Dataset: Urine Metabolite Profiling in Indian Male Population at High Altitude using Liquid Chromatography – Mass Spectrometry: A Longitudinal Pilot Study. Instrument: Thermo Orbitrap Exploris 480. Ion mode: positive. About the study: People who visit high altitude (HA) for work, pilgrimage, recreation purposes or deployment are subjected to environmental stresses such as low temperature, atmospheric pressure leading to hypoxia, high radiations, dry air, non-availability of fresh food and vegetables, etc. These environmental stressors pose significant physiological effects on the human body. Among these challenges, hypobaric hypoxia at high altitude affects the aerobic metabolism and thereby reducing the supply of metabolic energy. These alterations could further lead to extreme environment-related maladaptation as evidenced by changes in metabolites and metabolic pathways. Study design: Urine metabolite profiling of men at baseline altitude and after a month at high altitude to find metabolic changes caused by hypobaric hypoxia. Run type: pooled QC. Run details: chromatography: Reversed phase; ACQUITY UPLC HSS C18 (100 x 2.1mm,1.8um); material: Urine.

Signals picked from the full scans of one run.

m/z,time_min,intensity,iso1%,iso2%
187.1077,2.05,1.2e7,11,-
254.1112,2.05,4.6e6,-,-
453.2017,2.05,4.3e6,18,-
463.2514,2.05,3.5e6,16,-
233.1133,2.06,9.7e6,12,-
170.0812,2.06,6.2e6,11,-
271.2017,2.06,5.2e6,16,-
183.1128,2.06,4.7e6,-,-
218.1024,2.06,4.7e6,-,-
188.1282,2.06,4.1e6,-,-
285.1809,2.06,3.9e6,-,-
240.0843,2.06,3.3e6,-,-
345.1882,2.06,3.0e6,-,-
269.1497,2.08,2.1e7,11,-
102.1277,2.08,1.1e7,-,-
183.0704,2.08,3.5e6,-,-
161.0921,2.08,3.0e6,-,-
146.0812,2.10,9.8e6,-,-
180.0656,2.11,1.3e7,-,-
322.1068,2.11,4.8e6,22,-
346.0549,2.11,4.8e6,-,-
160.0968,2.11,3.6e6,-,-
180.0689,2.11,3.1e6,-,-
504.1939,2.11,2.6e6,21,-
265.0854,2.13,6.4e6,9,-
212.0917,2.13,3.4e6,-,-
139.0502,2.15,1.4e7,-,-
144.0656,2.15,1.1e7,-,-
166.0723,2.15,1.1e7,-,-
206.1024,2.15,4.2e6,-,-
218.0482,2.15,3.6e6,-,-
298.1147,2.15,3.3e6,-,-
112.0757,2.15,3.0e6,-,-
394.1347,2.15,2.8e6,17,-
121.0720,2.16,1.5e7,3,-
160.0757,2.16,8.8e6,12,-
293.0745,2.16,4.1e6,-,-
160.0969,2.18,2.0e7,9,-
139.0502,2.18,1.9e7,6,-
575.1944,2.18,4.2e6,26,-
248.0588,2.18,3.7e6,-,-
177.1023,2.18,3.4e6,-,-
217.1548,2.18,3.1e6,-,-
282.1449,2.18,3.1e6,-,-
186.0761,2.18,2.5e6,-,-
461.1025,2.19,1.2e7,18,7
160.0426,2.19,5.9e6,-,-
241.1184,2.19,3.7e6,17,-
387.1587,2.19,3.4e6,-,-
396.1590,2.19,2.9e6,-,-
168.0057,2.19,2.6e6,-,-
509.1913,2.19,2.4e6,-,-
112.0393,2.21,1.6e7,5,19
152.0319,2.21,1.5e7,6,-
258.0198,2.21,1.1e7,8,-
178.0533,2.21,1.0e7,-,-
493.0399,2.21,6.7e6,19,-
265.1219,2.21,5.4e6,-,-
477.0676,2.21,5.3e6,25,-
333.1228,2.21,5.2e6,14,16
184.0427,2.21,4.8e6,-,-
431.1486,2.21,4.6e6,-,-
202.0533,2.21,4.1e6,-,-
204.0867,2.21,3.6e6,12,-
240.1344,2.21,2.9e6,-,-
221.0635,2.21,2.4e6,-,-
461.0904,2.21,2.3e6,-,-
165.0659,2.23,1.3e7,5,-
212.0918,2.23,8.3e6,-,-
202.0711,2.23,6.0e6,-,-
142.0321,2.23,2.8e6,-,-
195.0652,2.23,2.8e6,-,-
168.1019,2.23,2.6e6,-,-
492.0321,2.23,2.5e6,-,-
166.0863,2.23,2.4e6,-,-
167.0564,2.24,2.0e7,-,-
307.1224,2.24,1.5e7,15,4
183.0513,2.24,9.0e6,-,-
199.1078,2.24,6.9e6,-,-
151.0754,2.24,6.0e6,-,-
315.1650,2.24,4.7e6,14,-
334.1133,2.24,4.7e6,18,-
150.0914,2.24,4.7e6,17,-
239.1002,2.24,3.1e6,-,-
146.0812,2.26,1.4e7,-,-
316.0963,2.26,8.3e6,14,-
510.1469,2.26,4.3e6,-,-
157.0972,2.26,4.0e6,-,-
175.1078,2.26,2.4e6,-,-
266.1057,2.26,2.4e6,-,-
286.1286,2.27,1.8e7,15,-
115.0695,2.27,1.2e7,-,-
242.1581,2.27,8.7e6,-,-
539.1873,2.27,6.7e6,25,-
194.1036,2.27,6.3e6,-,-
110.0600,2.29,1.4e7,-,-
643.1914,2.29,3.4e6,29,-
129.0546,2.31,6.7e6,-,-
367.0624,2.31,2.3e6,-,-
389.1327,2.32,8.7e6,-,-
152.0670,2.32,2.9e6,-,-
152.0747,2.32,2.6e6,-,-
431.1664,2.32,2.5e6,-,-
373.1608,2.34,1.8e7,20,-
677.1801,2.34,1.1e7,-,-
510.2084,2.34,1.0e7,26,-
389.1548,2.34,6.1e6,20,-
709.1169,2.34,4.2e6,26,-
123.0917,2.34,3.6e6,-,-
201.1234,2.34,3.6e6,-,-
417.1505,2.34,3.0e6,24,-
226.3734,2.34,2.5e6,-,-
141.1022,2.34,2.4e6,-,-
672.2243,2.36,9.1e6,30,13
271.2017,2.36,6.3e6,20,-
124.0757,2.36,4.7e6,-,-
252.0901,2.36,3.7e6,-,-
152.0667,2.36,3.2e6,-,-
152.0664,2.36,2.9e6,-,-
403.1349,2.36,2.7e6,33,-
121.0720,2.37,1.9e7,-,-
366.0587,2.37,1.4e7,-,-
193.0972,2.37,8.9e6,16,-
442.0548,2.37,4.0e6,22,10
388.1561,2.37,3.6e6,-,-
276.1441,2.37,2.5e6,-,-
313.1759,2.39,1.1e7,16,-
351.0881,2.39,5.9e6,-,-
520.1929,2.39,4.0e6,20,-
678.1834,2.39,3.7e6,32,-
693.1445,2.39,2.5e6,47,-
320.1704,2.39,2.4e6,-,-
254.1500,2.40,9.3e6,13,-
572.2450,2.40,9.3e6,29,-
548.1877,2.40,4.7e6,27,-
299.1603,2.40,2.3e6,-,-
208.1002,2.40,2.3e6,-,-
152.0730,2.42,5.3e6,-,-
215.1391,2.42,3.0e6,-,-
242.0772,2.44,1.8e7,17,-
376.0923,2.44,4.1e6,-,-
260.1493,2.44,2.3e6,-,-
334.1610,2.45,2.6e6,-,-
245.0956,2.47,7.9e6,11,-
224.0667,2.47,6.9e6,13,-
128.0455,2.47,4.9e6,-,-
454.1823,2.47,4.4e6,21,-
302.2075,2.48,4.1e6,19,-
293.1131,2.48,4.1e6,-,-
159.0765,2.48,3.7e6,-,-
581.2566,2.48,2.5e6,31,-
198.1602,2.50,5.9e6,-,-
238.1075,2.50,3.1e6,-,-
410.1673,2.52,5.1e6,19,-
255.1584,2.52,2.3e6,-,-
177.1023,2.53,2.9e6,-,-
320.0913,2.55,2.5e6,15,-
267.1705,2.57,8.4e6,13,-
172.0969,2.57,5.6e6,7,-
192.0656,2.57,5.3e6,-,-
167.0564,2.58,1.7e7,6,-
285.0831,2.58,1.6e7,12,-
105.0335,2.58,8.1e6,-,-
118.0863,2.58,6.0e6,-,-
190.1075,2.58,5.4e6,9,-
146.0601,2.58,4.2e6,12,11
531.2049,2.58,4.1e6,24,-
314.1712,2.58,4.0e6,16,-
230.1024,2.58,3.9e6,17,-
283.1402,2.60,1.9e7,13,-
244.0615,2.60,1.0e7,9,-
166.0862,2.60,4.0e6,-,-
190.1439,2.60,3.3e6,12,-
180.0689,2.60,2.9e6,-,-
112.0393,2.60,2.8e6,-,-
173.1649,2.60,2.8e6,-,-
171.0877,2.61,5.5e6,-,-
116.0706,2.61,4.1e6,-,-
430.1646,2.61,2.3e6,22,-
192.0656,2.63,1.2e7,15,-
318.1548,2.63,2.4e6,17,-
301.1395,2.65,3.6e6,13,-
266.0694,2.65,3.1e6,10,-
121.0720,2.66,1.8e7,-,-
104.0706,2.66,6.7e6,-,-
303.0711,2.66,5.0e6,13,-
171.0877,2.68,1.0e7,9,-
199.0826,2.68,7.0e6,-,-
154.0499,2.70,6.3e6,8,-
198.0873,2.70,5.8e6,10,-
311.1274,2.70,2.6e6,-,-
181.0642,2.70,2.5e6,-,-
121.0841,2.71,1.1e7,5,-
166.0893,2.71,4.3e6,-,-
330.0821,2.71,3.4e6,18,-
261.0905,2.73,3.3e6,-,-
181.0972,2.73,2.4e6,-,-
199.1078,2.74,1.4e7,11,3
158.0271,2.74,1.3e7,13,11
495.1613,2.74,2.8e6,27,-
173.1285,2.76,1.6e7,11,-
146.0812,2.76,8.1e6,-,-
198.0874,2.76,6.6e6,8,-
249.0905,2.76,6.6e6,-,-
103.0542,2.76,4.2e6,-,-
131.0492,2.76,3.5e6,11,-
149.0597,2.78,6.0e6,10,-
509.1768,2.78,2.4e6,25,-
465.1364,2.79,9.7e6,18,11
262.0922,2.79,3.5e6,-,-
167.0757,2.79,3.3e6,-,-
272.1130,2.79,2.8e6,-,-
300.0571,2.81,7.4e6,13,12
277.0854,2.81,4.4e6,11,-
114.0551,2.81,3.4e6,-,-
167.0564,2.82,2.2e7,-,-
220.0639,2.82,6.6e6,13,-
578.1803,2.82,2.3e6,-,-
413.1017,2.84,3.9e6,18,-
411.1739,2.84,3.5e6,19,-
292.1029,2.84,3.1e6,15,-
595.2220,2.84,3.1e6,25,-
153.0659,2.86,1.0e7,-,-
105.0335,2.86,8.3e6,-,-
664.2572,2.86,7.0e6,31,-
285.1446,2.86,5.8e6,13,-
182.0924,2.86,3.0e6,-,-
320.0972,2.86,2.6e6,-,-
245.1497,2.87,1.8e7,13,-
265.0490,2.87,3.7e6,-,-
168.0655,2.89,1.9e7,10,-
270.0044,2.89,2.4e6,-,-
200.0554,2.92,4.5e6,12,-
324.1014,2.92,3.9e6,18,-
282.1198,2.94,5.6e6,17,-
169.0608,2.94,4.3e6,8,-
160.0969,2.94,4.0e6,-,-
272.1242,2.94,2.8e6,-,-
182.0448,2.94,2.4e6,-,-
211.1078,2.95,1.2e7,-,-
369.1560,2.95,3.3e6,20,-
558.2394,2.95,3.2e6,28,-
140.0343,2.95,2.3e6,-,-
254.1388,2.97,9.4e6,14,-
124.0393,2.97,3.5e6,-,-
276.1443,2.99,1.7e7,13,-
264.0902,2.99,4.6e6,15,-
338.0873,2.99,4.5e6,18,-
169.0972,3.00,1.0e7,7,-
211.1078,3.02,1.7e7,11,-
210.0762,3.02,2.4e6,-,-
152.0707,3.03,3.6e6,-,-
152.0343,3.05,1.1e7,8,-
105.0335,3.05,7.9e6,-,-
127.0754,3.05,5.6e6,7,-
192.0269,3.05,4.6e6,9,-
302.1600,3.05,4.0e6,17,-
145.0860,3.05,3.1e6,-,-
242.1137,3.05,2.5e6,-,-
185.0785,3.05,2.4e6,-,-
344.0979,3.05,2.3e6,14,-
124.0394,3.07,1.1e7,7,-
361.0704,3.07,8.4e6,13,6
136.0394,3.07,3.2e6,-,-
113.0598,3.07,2.6e6,-,-
375.1877,3.08,2.3e6,20,-
180.0656,3.13,1.4e7,-,-
105.0335,3.13,8.5e6,-,-
292.2021,3.13,2.4e6,24,-
199.1078,3.15,1.6e7,10,-
209.0922,3.15,6.0e6,13,-
261.0905,3.15,4.4e6,-,-
436.1864,3.15,3.0e6,18,-
127.0390,3.16,6.1e6,-,-
196.0799,3.16,6.0e6,5,14
283.1654,3.18,1.4e7,15,-
256.1181,3.20,1.8e7,13,-
146.0812,3.20,7.4e6,-,-
325.0531,3.21,4.4e6,14,-
184.1081,3.21,3.6e6,-,-
151.0640,3.21,2.8e6,-,-
114.0675,3.23,4.3e6,-,-
565.2003,3.25,1.9e7,23,4
305.0858,3.25,4.7e6,10,-
228.1343,3.25,3.9e6,14,-
262.1650,3.25,2.8e6,-,-
152.0585,3.25,2.6e6,-,-
127.0390,3.26,1.1e7,6,-
396.1629,3.26,9.3e6,16,-
105.0335,3.26,8.1e6,-,-
298.1151,3.26,4.4e6,14,-
129.0547,3.26,3.7e6,9,-
319.0661,3.28,6.7e6,17,-
125.0710,3.28,5.9e6,7,-
152.0567,3.28,5.8e6,-,-
213.0983,3.28,3.9e6,-,-
212.0554,3.28,3.0e6,-,-
553.1714,3.29,9.4e6,23,4
297.1082,3.29,7.7e6,-,-
185.1033,3.29,2.4e6,-,-
263.1391,3.29,2.4e6,-,-
217.1184,3.31,1.7e7,10,-
121.0720,3.31,1.1e7,-,-
208.0428,3.33,1.1e7,10,6
573.1386,3.33,7.1e6,23,-
128.0455,3.33,4.3e6,-,-
182.0271,3.33,3.8e6,-,-
180.0656,3.34,1.3e7,-,-
541.1424,3.34,1.2e7,25,7
105.0335,3.34,8.4e6,-,-
254.0483,3.34,4.6e6,11,-
225.0693,3.34,4.2e6,-,-
140.0166,3.34,3.4e6,-,-
384.1339,3.34,3.2e6,19,-
293.0568,3.36,5.9e6,12,-
171.0652,3.36,4.6e6,-,-
515.1632,3.36,2.7e6,23,-
140.0707,3.38,1.3e7,7,-
354.1298,3.38,9.4e6,-,-
137.0458,3.38,3.5e6,-,-
180.0632,3.38,3.5e6,-,-
204.0867,3.38,3.4e6,-,-
617.1646,3.38,2.5e6,19,-
181.0972,3.39,8.8e6,-,-
105.0335,3.39,7.2e6,-,-
278.0694,3.39,4.6e6,14,-
266.1058,3.39,3.5e6,11,-
364.1241,3.41,7.7e6,16,-
267.1341,3.41,2.9e6,15,-
347.0975,3.41,2.5e6,-,-
245.0956,3.42,1.9e7,14,6
221.0922,3.42,1.6e7,13,-
288.1443,3.42,4.0e6,14,19
182.0788,3.42,3.3e6,-,-
200.0716,3.42,2.3e6,-,-
178.0897,3.44,1.5e7,8,-
114.0913,3.44,8.0e6,9,-
189.0758,3.44,6.8e6,-,-
142.0863,3.44,6.5e6,-,-
162.0220,3.44,3.9e6,-,-
269.0592,3.44,3.8e6,19,10
213.1235,3.44,2.4e6,-,-
231.1341,3.46,2.0e7,11,-
222.0796,3.46,1.3e7,8,-
237.0871,3.46,5.6e6,13,-
110.0600,3.46,5.5e6,-,-
212.1031,3.50,1.3e7,10,-
249.0541,3.50,9.7e6,10,5
372.1769,3.50,4.6e6,13,-
292.0600,3.52,1.7e7,10,5
274.1651,3.52,1.5e7,15,-
254.0095,3.52,9.0e6,9,4
153.0740,3.52,8.6e6,-,-
762.1739,3.52,5.9e6,34,15
375.2241,3.52,3.7e6,21,-
1010.2208,3.52,2.8e6,43,22
745.1473,3.52,2.4e6,30,-
266.0807,3.52,2.4e6,-,-
110.0601,3.54,6.6e6,6,-
247.0748,3.54,3.5e6,11,-
169.0357,3.57,5.7e6,-,-
301.0780,3.57,3.6e6,-,-
532.0983,3.57,3.6e6,18,-
221.1286,3.57,2.3e6,-,-
396.1504,3.59,6.0e6,19,-
269.1134,3.60,3.6e6,-,-
263.1392,3.60,2.8e6,18,-
230.1388,3.62,7.3e6,11,-
517.1238,3.62,3.6e6,22,-
293.1498,3.62,2.7e6,-,-
180.0656,3.63,1.1e7,-,-
112.0506,3.63,1.1e7,-,-
262.1650,3.63,5.4e6,-,-
243.1704,3.63,4.6e6,13,-
384.1881,3.63,4.4e6,18,-
802.2195,3.63,3.5e6,-,-
177.1387,3.63,2.7e6,-,-
605.1584,3.63,2.4e6,-,-
287.0876,3.65,2.9e6,19,-
374.1383,3.65,2.8e6,-,-
261.1446,3.67,7.5e6,12,-
276.0174,3.67,2.6e6,-,-
221.0922,3.68,1.8e7,12,-
180.0656,3.68,1.0e7,-,-
274.1650,3.68,9.0e6,-,-
628.6087,3.68,4.2e6,91,-
320.1818,3.68,2.9e6,-,-
164.0377,3.68,2.9e6,-,-
182.1176,3.68,2.5e6,-,-
205.1184,3.68,2.3e6,-,-
246.1450,3.68,2.3e6,-,-
453.1984,3.70,1.8e7,21,-
137.0458,3.70,1.1e7,8,-
209.0922,3.70,1.0e7,10,-
145.0860,3.70,8.1e6,-,-
115.0697,3.70,7.6e6,-,-
378.1663,3.70,4.4e6,22,-
288.1443,3.70,3.9e6,16,-
249.0847,3.70,3.6e6,-,-
127.0754,3.70,2.7e6,-,-
